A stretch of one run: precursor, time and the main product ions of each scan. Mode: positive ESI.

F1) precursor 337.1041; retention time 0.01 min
258.962 / 100, 250.938 / 57, 337.105 / 46, 232.927 / 45, 214.916 / 29, 158.928 / 27, 276.972 / 25, 222.944 / 20, 176.938 / 20, 294.920 / 20

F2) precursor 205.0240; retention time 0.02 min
84.960 / 100, 98.987 / 46, 116.997 / 27, 144.992 / 26, 163.003 / 26, 174.984 / 18, 135.007 / 17, 102.971 / 14, 181.014 / 10, 184.972 / 8

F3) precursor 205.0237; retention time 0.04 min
84.960 / 100, 98.987 / 53, 144.991 / 31, 135.008 / 25, 116.995 / 23, 174.984 / 22, 102.970 / 20, 163.002 / 19, 181.013 / 15, 184.969 / 9

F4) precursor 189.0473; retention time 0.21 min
137.041 / 100, 119.030 / 86, 101.020 / 71, 147.024 / 38, 129.014 / 28, 165.036 / 20, 121.027 / 13, 111.016 / 9, 139.037 / 9, 138.042 / 9

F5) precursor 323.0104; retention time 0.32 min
142.947 / 100, 145.047 / 33, 203.052 / 22, 147.047 / 14, 124.937 / 13, 194.104 / 12, 114.065 / 11, 144.981 / 8, 128.069 / 7, 155.029 / 7

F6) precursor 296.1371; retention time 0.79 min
150.077 / 100, 244.048 / 22, 215.022 / 18, 226.037 / 16, 197.012 / 14, 258.964 / 13, 179.002 / 11, 208.028 / 10, 254.073 / 10, 233.969 / 7

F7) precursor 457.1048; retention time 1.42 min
254.034 / 100, 228.055 / 50, 236.023 / 49, 210.043 / 47, 192.034 / 38, 415.079 / 36, 272.045 / 29, 218.013 / 17, 327.104 / 17, 174.023 / 12

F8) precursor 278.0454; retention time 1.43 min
210.043 / 100, 192.033 / 97, 234.951 / 75, 228.054 / 74, 254.035 / 34, 174.022 / 24, 236.021 / 23, 252.961 / 18, 162.023 / 15, 105.034 / 11

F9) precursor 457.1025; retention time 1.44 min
254.033 / 100, 210.043 / 57, 228.053 / 41, 236.023 / 37, 192.035 / 31, 272.043 / 25, 415.083 / 24, 218.012 / 21, 327.102 / 20, 296.059 / 18

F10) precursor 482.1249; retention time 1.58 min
277.086 / 100, 259.076 / 57, 278.090 / 20, 260.064 / 13, 276.016 / 11, 254.033 / 11, 303.065 / 10, 295.098 / 10, 236.058 / 9, 97.991 / 8

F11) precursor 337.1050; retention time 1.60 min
210.044 / 100, 254.033 / 85, 228.053 / 77, 192.033 / 70, 236.022 / 47, 337.105 / 46, 268.076 / 41, 258.963 / 41, 174.022 / 31, 272.043 / 23

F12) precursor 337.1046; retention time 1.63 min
254.034 / 100, 210.042 / 83, 192.033 / 71, 228.054 / 67, 337.104 / 66, 236.023 / 52, 258.963 / 50, 268.075 / 49, 272.043 / 28, 174.023 / 27

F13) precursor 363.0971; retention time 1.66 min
277.085 / 100, 259.075 / 61, 236.060 / 32, 97.991 / 28, 260.064 / 23, 206.048 / 22, 160.028 / 17, 116.001 / 17, 142.018 / 14, 278.085 / 14

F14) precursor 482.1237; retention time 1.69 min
277.086 / 100, 259.075 / 50, 278.090 / 18, 260.057 / 12, 303.068 / 11, 260.076 / 11, 385.062 / 10, 236.058 / 10, 116.004 / 8, 321.077 / 7

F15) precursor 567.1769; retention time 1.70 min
277.085 / 100, 259.074 / 50, 278.087 / 13, 567.179 / 12, 344.129 / 12, 303.064 / 10, 312.071 / 10, 295.096 / 7, 260.072 / 5, 479.199 / 5

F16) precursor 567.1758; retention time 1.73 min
277.085 / 100, 259.075 / 39, 278.088 / 14, 344.127 / 12, 312.069 / 10, 303.066 / 9, 567.176 / 9, 479.196 / 8, 321.075 / 7, 260.075 / 6

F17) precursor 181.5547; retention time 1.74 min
91.054 / 100, 105.034 / 73, 142.017 / 43, 160.028 / 27, 124.007 / 18, 95.049 / 14, 178.035 / 11, 77.040 / 10, 140.002 / 10, 158.012 / 9

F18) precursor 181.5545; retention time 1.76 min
91.055 / 100, 142.017 / 47, 160.028 / 31, 105.034 / 28, 124.006 / 23, 97.990 / 11, 178.040 / 7, 158.014 / 7, 134.012 / 6, 140.002 / 6

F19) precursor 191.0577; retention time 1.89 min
91.054 / 100, 142.016 / 32, 160.028 / 27, 124.006 / 20, 140.002 / 11, 178.039 / 10, 158.011 / 10, 185.024 / 6, 176.023 / 6, 97.992 / 5

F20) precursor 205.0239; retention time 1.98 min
84.960 / 100, 98.987 / 52, 91.053 / 39, 142.015 / 30, 160.029 / 20, 116.998 / 20, 144.991 / 20, 135.008 / 19, 97.991 / 16, 174.986 / 15

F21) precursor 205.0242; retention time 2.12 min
84.960 / 100, 98.986 / 45, 144.992 / 33, 163.003 / 23, 116.998 / 20, 174.985 / 13, 156.973 / 12, 181.012 / 11, 135.007 / 11, 120.981 / 10

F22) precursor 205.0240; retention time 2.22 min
84.960 / 100, 98.986 / 54, 116.996 / 36, 163.002 / 32, 144.993 / 30, 174.983 / 25, 135.007 / 21, 102.971 / 16, 145.031 / 13, 181.014 / 10

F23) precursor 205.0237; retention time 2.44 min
84.960 / 100, 98.986 / 63, 116.997 / 36, 144.991 / 30, 163.004 / 27, 135.007 / 20, 102.970 / 19, 174.983 / 16, 181.013 / 11, 156.976 / 10

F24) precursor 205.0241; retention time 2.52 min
84.960 / 100, 98.986 / 50, 116.997 / 31, 163.003 / 27, 144.992 / 23, 135.006 / 21, 102.971 / 17, 174.985 / 15, 153.019 / 6, 156.974 / 6

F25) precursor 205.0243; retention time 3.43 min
84.960 / 100, 98.987 / 27, 135.008 / 23, 144.994 / 23, 116.996 / 20, 163.002 / 20, 174.983 / 18, 102.970 / 15, 153.019 / 12, 120.981 / 10

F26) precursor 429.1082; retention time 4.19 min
261.100 / 100, 243.093 / 53, 162.991 / 38, 225.080 / 38, 126.970 / 36, 144.981 / 36, 232.995 / 29, 205.001 / 26, 189.008 / 25, 313.097 / 22

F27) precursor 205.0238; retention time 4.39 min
84.960 / 100, 98.988 / 45, 116.996 / 25, 144.993 / 24, 135.008 / 20, 102.970 / 19, 163.002 / 17, 174.984 / 14, 120.980 / 7, 153.018 / 7

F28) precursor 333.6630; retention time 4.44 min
149.059 / 100, 250.938 / 36, 232.928 / 22, 214.917 / 22, 105.033 / 18, 150.062 / 16, 158.926 / 12, 176.938 / 12, 186.923 / 10, 258.963 / 8

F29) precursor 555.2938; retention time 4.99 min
319.227 / 100, 273.221 / 77, 255.211 / 52, 301.218 / 39, 320.232 / 24, 274.227 / 17, 121.101 / 15, 199.021 / 14, 517.240 / 12, 256.214 / 11

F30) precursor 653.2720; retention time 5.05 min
453.227 / 100, 233.007 / 45, 293.029 / 33, 275.019 / 33, 205.013 / 26, 337.105 / 26, 454.232 / 26, 435.216 / 23, 495.248 / 20, 477.238 / 18

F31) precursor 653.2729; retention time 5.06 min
453.228 / 100, 233.009 / 45, 337.106 / 35, 293.031 / 34, 275.020 / 26, 435.218 / 26, 454.228 / 24, 251.018 / 23, 205.013 / 22, 495.252 / 20

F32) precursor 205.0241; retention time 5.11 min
84.960 / 100, 98.986 / 48, 116.997 / 26, 135.007 / 17, 163.002 / 17, 102.971 / 17, 144.992 / 16, 181.013 / 8, 153.020 / 8, 120.981 / 5

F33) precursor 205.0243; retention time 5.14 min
84.960 / 100, 98.987 / 53, 144.991 / 23, 163.001 / 23, 102.970 / 21, 116.996 / 21, 135.006 / 18, 181.012 / 11, 153.016 / 7, 120.982 / 5

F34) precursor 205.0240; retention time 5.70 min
84.960 / 100, 98.986 / 57, 116.996 / 29, 135.008 / 25, 144.993 / 20, 102.970 / 18, 163.002 / 18, 153.017 / 9, 181.013 / 4

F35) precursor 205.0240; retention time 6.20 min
84.960 / 100, 98.986 / 35, 116.997 / 29, 163.002 / 23, 144.990 / 22, 135.008 / 16, 102.969 / 12, 153.016 / 8, 120.983 / 7, 81.961 / 5

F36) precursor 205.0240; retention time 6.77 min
84.960 / 100, 98.986 / 34, 116.996 / 28, 163.002 / 24, 102.970 / 24, 135.007 / 22, 144.991 / 19, 153.018 / 12, 181.010 / 8, 120.981 / 4

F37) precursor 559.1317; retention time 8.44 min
559.129 / 100, 226.951 / 6, 220.934 / 6, 240.919 / 5, 330.887 / 5

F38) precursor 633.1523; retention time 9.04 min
337.105 / 100, 633.151 / 25, 338.108 / 17, 226.951 / 12

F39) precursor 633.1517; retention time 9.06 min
337.106 / 100, 633.151 / 64, 226.952 / 19, 338.109 / 18, 158.965 / 13, 390.857 / 3

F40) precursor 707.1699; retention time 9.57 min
707.169 / 100, 226.950 / 12, 337.100 / 5, 498.833 / 5, 322.868 / 5, 430.846 / 5, 390.862 / 5, 644.007 / 5, 526.824 / 5, 365.130 / 4

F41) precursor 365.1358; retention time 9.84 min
90.977 / 100, 158.963 / 70, 365.137 / 43, 226.952 / 23, 300.884 / 10, 163.032 / 9, 184.892 / 7, 240.920 / 7, 243.098 / 6

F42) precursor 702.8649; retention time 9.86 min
226.951 / 100, 158.964 / 15, 362.925 / 14, 337.107 / 9, 294.937 / 9, 644.007 / 7, 90.978 / 5, 430.914 / 5, 227.954 / 4, 226.913 / 3

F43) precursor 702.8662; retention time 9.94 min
226.951 / 100, 158.965 / 25, 362.929 / 18, 430.918 / 8, 644.017 / 6, 365.138 / 6, 337.107 / 5, 294.941 / 5, 90.977 / 4, 308.909 / 4

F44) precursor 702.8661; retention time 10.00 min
226.952 / 100, 158.965 / 30, 362.926 / 15, 90.976 / 15, 294.938 / 10, 430.916 / 5, 337.106 / 5, 227.953 / 4, 644.013 / 4

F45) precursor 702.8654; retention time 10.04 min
226.951 / 100, 158.965 / 29, 362.924 / 13, 294.939 / 9, 90.977 / 8, 337.103 / 7, 430.915 / 6, 227.954 / 3, 644.016 / 3

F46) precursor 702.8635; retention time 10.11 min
226.952 / 100, 158.963 / 27, 362.922 / 20, 90.976 / 13, 430.917 / 11, 294.937 / 9, 644.013 / 5, 227.953 / 5, 216.922 / 4

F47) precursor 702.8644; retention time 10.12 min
226.951 / 100, 158.964 / 15, 362.929 / 12, 90.977 / 8, 294.943 / 7, 430.918 / 6, 227.955 / 6, 120.983 / 3

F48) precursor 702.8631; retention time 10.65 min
226.952 / 100, 158.964 / 28, 362.927 / 15, 430.918 / 9, 294.938 / 6, 90.976 / 4, 227.952 / 3

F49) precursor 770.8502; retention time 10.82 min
226.952 / 100, 158.964 / 25, 362.928 / 20, 294.940 / 9, 430.916 / 9, 227.955 / 7, 90.977 / 6, 498.909 / 4, 265.961 / 4

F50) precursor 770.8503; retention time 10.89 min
226.951 / 100, 362.926 / 26, 158.965 / 20, 430.916 / 13, 294.939 / 9, 90.978 / 5, 265.965 / 5, 227.955 / 3

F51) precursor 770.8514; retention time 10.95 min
226.951 / 100, 362.927 / 28, 158.963 / 18, 430.912 / 14, 294.940 / 8, 227.952 / 6, 90.977 / 5, 265.963 / 4

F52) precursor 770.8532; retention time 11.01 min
226.951 / 100, 362.927 / 29, 158.964 / 16, 430.914 / 9, 294.939 / 8, 227.955 / 5, 90.977 / 4

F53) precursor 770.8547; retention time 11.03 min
226.952 / 100, 362.926 / 23, 158.964 / 17, 430.914 / 12, 227.955 / 7, 294.939 / 7, 265.963 / 4, 90.977 / 4

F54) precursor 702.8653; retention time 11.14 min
226.951 / 100, 158.964 / 22, 362.926 / 14, 90.977 / 8, 227.954 / 6, 430.912 / 6, 294.937 / 4

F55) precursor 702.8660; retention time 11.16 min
226.951 / 100, 158.964 / 23, 362.927 / 16, 430.915 / 7, 90.977 / 6, 294.940 / 5, 227.956 / 4

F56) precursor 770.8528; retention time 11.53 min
226.952 / 100, 362.927 / 18, 158.964 / 18, 430.913 / 13, 294.940 / 6, 90.976 / 4

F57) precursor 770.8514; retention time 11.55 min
226.951 / 100, 362.926 / 26, 158.964 / 17, 430.915 / 11, 294.940 / 9, 90.977 / 7, 227.952 / 4, 265.962 / 3

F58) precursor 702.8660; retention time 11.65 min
226.952 / 100, 158.964 / 23, 362.926 / 12, 90.977 / 8, 430.913 / 7, 227.956 / 5, 294.940 / 5

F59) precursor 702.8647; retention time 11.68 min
226.951 / 100, 158.964 / 23, 362.925 / 16, 430.912 / 6, 227.954 / 5, 90.976 / 4, 294.938 / 4

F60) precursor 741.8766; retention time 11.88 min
226.951 / 100, 265.961 / 85, 158.965 / 25, 129.988 / 18, 401.939 / 13, 362.925 / 10, 270.976 / 7, 469.927 / 6, 149.020 / 6, 197.978 / 6

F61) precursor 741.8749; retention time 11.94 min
226.951 / 100, 265.963 / 89, 158.965 / 24, 129.987 / 23, 90.977 / 16, 401.940 / 16, 362.926 / 10, 227.958 / 9, 333.954 / 8, 430.915 / 8

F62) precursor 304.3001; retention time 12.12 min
304.299 / 100, 80.051 / 14

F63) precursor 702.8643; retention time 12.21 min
226.951 / 100, 158.964 / 22, 362.927 / 14, 90.978 / 8, 430.914 / 7, 294.937 / 5, 227.954 / 4

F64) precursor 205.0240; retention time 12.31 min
84.960 / 100, 98.987 / 47, 116.997 / 28, 144.991 / 25, 163.002 / 21, 102.971 / 16, 135.007 / 16, 153.019 / 9, 181.012 / 6, 120.980 / 5

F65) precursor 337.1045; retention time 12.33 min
250.938 / 100, 232.927 / 65, 214.917 / 47, 158.928 / 38, 194.949 / 20, 337.104 / 18, 176.937 / 18, 186.923 / 18, 204.934 / 18, 84.960 / 17

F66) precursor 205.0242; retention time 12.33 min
84.960 / 100, 98.986 / 53, 144.991 / 26, 116.997 / 25, 163.003 / 21, 102.970 / 20, 135.008 / 18, 181.012 / 10, 153.019 / 8, 120.981 / 5

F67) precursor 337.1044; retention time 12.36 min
250.938 / 100, 232.927 / 58, 214.917 / 48, 158.927 / 42, 186.922 / 25, 222.943 / 22, 204.932 / 22, 176.937 / 22, 84.960 / 20, 194.950 / 18

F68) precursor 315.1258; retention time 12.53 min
149.061 / 100, 174.900 / 39, 192.911 / 39, 105.035 / 38, 210.923 / 29, 250.941 / 27, 84.961 / 25, 248.901 / 23, 232.931 / 19, 158.928 / 17

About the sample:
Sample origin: Homo sapiens
Instrument: impact
Clinical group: non-type 1 diabetes
Method: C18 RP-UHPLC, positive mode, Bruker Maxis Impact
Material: Urine
Data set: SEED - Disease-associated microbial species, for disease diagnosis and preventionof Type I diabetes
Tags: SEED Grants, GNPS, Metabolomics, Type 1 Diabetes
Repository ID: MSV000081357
